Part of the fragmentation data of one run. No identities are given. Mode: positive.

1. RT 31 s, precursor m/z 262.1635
{m=53.0318 h=44 | m=55.0478 h=100 | m=60.0348 h=26 | m=60.9820 h=11 | m=68.9843 h=14 | m=69.9761 h=18 | m=71.0005 h=9 | m=107.0317 h=15 | m=146.0491 h=12 | m=156.0313 h=9}

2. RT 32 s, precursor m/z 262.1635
{m=55.0469 h=100 | m=65.0287 h=10 | m=69.0266 h=6 | m=77.0299 h=27 | m=80.0372 h=7 | m=84.0299 h=6 | m=128.0458 h=8 | m=130.0542 h=7 | m=133.0446 h=6 | m=187.0147 h=6}

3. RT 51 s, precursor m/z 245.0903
{m=51.0119 h=28 | m=53.0288 h=13 | m=65.0247 h=91 | m=77.0212 h=28 | m=91.0356 h=100 | m=92.0382 h=23 | m=101.0160 h=11 | m=103.0332 h=26 | m=104.0340 h=10 | m=115.0277 h=11}

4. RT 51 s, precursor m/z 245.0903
{m=51.0108 h=16 | m=55.9200 h=9 | m=56.0346 h=9 | m=65.0226 h=100 | m=77.0203 h=72 | m=91.0316 h=90 | m=92.0359 h=8 | m=103.0298 h=13 | m=134.0633 h=13 | m=165.0195 h=8}

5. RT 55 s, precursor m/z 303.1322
{m=54.0237 h=22 | m=115.0343 h=100 | m=140.0262 h=41 | m=142.0390 h=12 | m=167.0318 h=30 | m=169.0504 h=17 | m=193.0438 h=16 | m=195.0581 h=15 | m=205.0377 h=27 | m=206.0476 h=27}

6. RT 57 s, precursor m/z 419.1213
{m=54.9859 h=2 | m=56.9647 h=100 | m=81.0001 h=19 | m=82.9761 h=3 | m=98.9747 h=9 | m=100.9901 h=27 | m=124.9894 h=12 | m=143.0018 h=2 | m=143.0564 h=1 | m=169.0717 h=1}

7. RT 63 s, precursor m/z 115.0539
{m=50.0074 h=56 | m=51.0168 h=11 | m=58.0583 h=22 | m=61.0001 h=100 | m=62.0082 h=89 | m=63.0156 h=51 | m=72.9981 h=18 | m=74.0072 h=36 | m=86.0057 h=17 | m=89.0097 h=14}

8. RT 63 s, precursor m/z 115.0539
{m=50.0089 h=15 | m=51.0167 h=23 | m=52.0187 h=13 | m=58.0622 h=14 | m=60.9997 h=42 | m=62.0070 h=100 | m=63.0156 h=34 | m=72.9998 h=21 | m=74.0062 h=39 | m=86.0033 h=34}

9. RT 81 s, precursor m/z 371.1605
{m=55.0384 h=82 | m=68.0312 h=46 | m=71.0403 h=66 | m=77.0185 h=43 | m=92.0247 h=39 | m=154.0238 h=100 | m=155.0271 h=26 | m=169.0317 h=41 | m=178.0277 h=25 | m=182.0287 h=48}

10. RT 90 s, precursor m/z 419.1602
{m=55.0382 h=52 | m=77.0140 h=90 | m=92.0433 h=47 | m=93.0402 h=46 | m=115.0236 h=64 | m=118.0318 h=100 | m=120.0458 h=57 | m=172.0197 h=48 | m=208.0438 h=68 | m=217.0199 h=94}

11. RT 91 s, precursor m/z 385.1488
{m=57.0392 h=39 | m=67.0328 h=78 | m=77.0167 h=39 | m=84.9862 h=48 | m=91.0285 h=45 | m=115.0253 h=58 | m=127.0206 h=100 | m=157.0369 h=32 | m=171.0191 h=48 | m=172.0208 h=44}

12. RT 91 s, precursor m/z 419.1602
{m=77.0197 h=77 | m=91.0311 h=53 | m=130.0376 h=59 | m=133.0278 h=83 | m=144.0266 h=70 | m=151.0474 h=91 | m=159.0166 h=75 | m=167.0180 h=100 | m=186.0455 h=62 | m=219.0301 h=83}

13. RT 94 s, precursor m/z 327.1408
{m=65.0398 h=84 | m=143.0727 h=4 | m=173.0835 h=41 | m=269.1046 h=100}

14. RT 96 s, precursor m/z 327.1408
{m=70.0561 h=100 | m=70.9505 h=49 | m=77.9904 h=58 | m=107.0195 h=72 | m=107.0720 h=63 | m=115.0405 h=62 | m=116.0399 h=54 | m=128.0492 h=82 | m=129.0410 h=50 | m=144.0255 h=47}

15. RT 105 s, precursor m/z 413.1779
{m=69.0679 h=100 | m=105.1091 h=42 | m=119.0621 h=44 | m=121.0672 h=30 | m=134.0762 h=57 | m=140.0467 h=35 | m=161.0320 h=54 | m=173.0952 h=34 | m=229.0696 h=29 | m=394.6983 h=38}

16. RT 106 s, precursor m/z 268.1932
{m=53.0382 h=22 | m=66.0455 h=23 | m=77.0373 h=41 | m=80.0486 h=91 | m=91.0498 h=29 | m=93.0562 h=27 | m=107.0608 h=100 | m=166.0622 h=27 | m=167.0699 h=52 | m=168.0801 h=38}

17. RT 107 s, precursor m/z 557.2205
{m=86.0937 h=68 | m=104.1061 h=67 | m=109.0253 h=65 | m=115.0510 h=100 | m=129.0462 h=61 | m=153.0393 h=72 | m=168.0647 h=47 | m=173.0395 h=46 | m=213.0759 h=72 | m=237.1030 h=70}

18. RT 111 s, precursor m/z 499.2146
{m=59.0473 h=100 | m=93.0493 h=38 | m=98.0645 h=33 | m=117.0672 h=29 | m=120.0766 h=31 | m=184.0956 h=43 | m=239.0816 h=57 | m=256.1294 h=66 | m=304.0875 h=33 | m=354.1225 h=23}

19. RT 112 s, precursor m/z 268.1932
{m=51.0225 h=40 | m=66.0461 h=36 | m=77.0372 h=36 | m=91.0533 h=35 | m=107.0592 h=25 | m=117.0575 h=29 | m=118.0642 h=61 | m=167.0717 h=100 | m=168.0765 h=77 | m=169.0808 h=32}

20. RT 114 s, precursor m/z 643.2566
{m=59.0483 h=28 | m=69.0322 h=91 | m=87.0405 h=82 | m=109.0089 h=50 | m=110.0144 h=35 | m=153.0494 h=26 | m=195.0587 h=100 | m=196.0669 h=27 | m=213.0754 h=25 | m=214.0689 h=32}

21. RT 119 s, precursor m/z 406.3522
{m=56.0407 h=16 | m=57.0278 h=10 | m=57.0639 h=79 | m=58.0590 h=15 | m=70.0581 h=100 | m=72.0699 h=27 | m=84.0721 h=11 | m=86.0915 h=17 | m=102.0800 h=28 | m=110.0493 h=17}

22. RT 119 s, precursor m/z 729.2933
{m=129.1210 h=5 | m=195.0962 h=100 | m=196.0975 h=14 | m=213.1068 h=20 | m=281.1471 h=78 | m=282.1435 h=9 | m=299.1576 h=13 | m=299.1747 h=6 | m=367.1985 h=11 | m=453.2586 h=6}

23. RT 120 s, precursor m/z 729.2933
{m=109.0253 h=7 | m=109.0418 h=15 | m=195.0965 h=100 | m=196.0952 h=18 | m=213.1071 h=26 | m=281.1455 h=76 | m=282.1517 h=25 | m=299.1645 h=9 | m=367.1993 h=7 | m=385.2072 h=8}

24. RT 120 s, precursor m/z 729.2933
{m=109.0443 h=16 | m=110.0500 h=7 | m=127.0567 h=10 | m=195.0972 h=100 | m=196.1024 h=16 | m=213.1126 h=38 | m=214.1140 h=8 | m=281.1501 h=72 | m=282.1582 h=7 | m=299.1721 h=10}

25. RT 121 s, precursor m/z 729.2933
{m=69.0245 h=23 | m=109.0136 h=21 | m=195.0395 h=100 | m=196.0393 h=15 | m=213.0517 h=14 | m=281.0677 h=73 | m=282.0661 h=13 | m=299.0744 h=20 | m=367.0875 h=11 | m=369.1002 h=10}

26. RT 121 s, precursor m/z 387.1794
{m=51.0157 h=3 | m=77.0301 h=47 | m=79.0455 h=50 | m=80.0486 h=7 | m=91.0428 h=14 | m=103.0435 h=18 | m=104.0449 h=4 | m=105.0579 h=100 | m=106.0609 h=13 | m=115.0408 h=3}

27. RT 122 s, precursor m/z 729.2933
{m=69.0286 h=8 | m=109.0198 h=15 | m=129.0534 h=11 | m=195.0394 h=50 | m=196.0397 h=21 | m=213.0444 h=19 | m=214.0475 h=12 | m=281.0642 h=100 | m=282.0624 h=7 | m=367.1011 h=15}

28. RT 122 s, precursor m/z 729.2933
{m=59.0396 h=13 | m=156.0541 h=9 | m=195.0378 h=100 | m=196.0439 h=10 | m=214.0548 h=12 | m=281.0659 h=65 | m=282.0726 h=21 | m=299.0774 h=8 | m=385.0969 h=11 | m=402.1377 h=11}

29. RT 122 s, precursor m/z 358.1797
{m=91.0435 h=41 | m=115.0406 h=23 | m=127.0383 h=25 | m=128.0461 h=100 | m=154.0475 h=89 | m=165.0507 h=72 | m=167.0552 h=41 | m=183.0473 h=59 | m=184.0532 h=55 | m=196.0528 h=45}

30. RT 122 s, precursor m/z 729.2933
{m=56.9654 h=18 | m=57.0316 h=31 | m=81.0671 h=15 | m=169.1020 h=24 | m=195.0578 h=100 | m=197.0803 h=24 | m=213.0673 h=29 | m=281.0957 h=71 | m=300.1047 h=17 | m=367.1244 h=26}

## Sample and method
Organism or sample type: Antarctic bacteria
Instrument: Agilent QTOF
Study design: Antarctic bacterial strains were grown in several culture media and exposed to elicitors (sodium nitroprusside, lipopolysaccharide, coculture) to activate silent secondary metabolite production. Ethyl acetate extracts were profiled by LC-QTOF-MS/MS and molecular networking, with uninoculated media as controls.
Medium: IMA
Treatment: lipopolysaccharide (LPS)
Title: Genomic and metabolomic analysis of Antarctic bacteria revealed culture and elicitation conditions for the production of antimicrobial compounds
